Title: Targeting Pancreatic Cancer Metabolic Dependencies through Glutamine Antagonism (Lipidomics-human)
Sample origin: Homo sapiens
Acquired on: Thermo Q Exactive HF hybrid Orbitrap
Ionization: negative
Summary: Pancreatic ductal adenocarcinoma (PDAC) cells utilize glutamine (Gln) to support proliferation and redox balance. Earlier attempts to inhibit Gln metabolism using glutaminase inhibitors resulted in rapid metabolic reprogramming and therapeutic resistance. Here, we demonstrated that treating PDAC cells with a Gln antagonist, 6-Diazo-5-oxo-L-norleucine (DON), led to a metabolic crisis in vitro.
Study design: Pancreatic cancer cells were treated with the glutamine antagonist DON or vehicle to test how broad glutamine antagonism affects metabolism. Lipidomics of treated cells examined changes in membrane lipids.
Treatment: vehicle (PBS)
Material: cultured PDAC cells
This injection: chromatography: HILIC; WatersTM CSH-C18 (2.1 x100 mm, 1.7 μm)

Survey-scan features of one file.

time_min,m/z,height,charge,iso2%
4.56,117.0544,2.1e4,-,-
4.58,94.9964,3.8e4,-,-
4.58,125.8986,2.1e4,-,-
4.58,91.0368,1.9e4,-,-
4.67,156.9422,8.5e4,-,-
4.67,162.9591,3.9e4,-,-
4.67,176.0372,2.1e4,-,-
4.70,148.0508,4.1e4,-,-
4.72,94.9959,3.7e4,-,-
4.72,107.0548,3.1e4,-,-
4.72,175.0616,2.4e4,-,-
4.72,198.9534,1.9e4,-,-
4.74,176.0378,2.5e4,-,-
4.79,82.0286,3.0e4,-,-
4.81,150.0012,2.3e4,-,-
4.81,121.4609,2.1e4,-,-
4.83,162.9590,4.3e4,-,-
4.85,106.0599,5.7e4,-,-
4.85,94.9964,3.4e4,-,-
4.85,107.0554,2.6e4,-,-
4.85,165.0778,2.1e4,-,-
4.90,114.9350,6.6e4,-,-
4.90,106.0203,5.3e4,-,-
4.90,94.9629,3.8e4,-,-
4.90,121.0282,2.0e4,-,-
4.92,156.9421,8.8e4,-,-
4.92,125.8987,3.8e4,-,-
4.92,122.9662,3.7e4,-,-
4.92,121.4624,2.1e4,-,-
4.92,91.0054,1.9e4,-,-
4.95,170.9960,3.1e4,-,-
4.97,121.4641,2.1e4,-,-
4.99,106.0198,4.9e4,-,-
4.99,94.9624,3.3e4,-,-
4.99,107.0147,2.3e4,-,-
4.99,121.5080,2.3e4,-,-
5.01,169.0971,4.9e4,-,-
5.01,106.0592,4.7e4,-,-
5.01,135.9696,3.9e4,-,-
5.01,136.0503,3.8e4,-,-
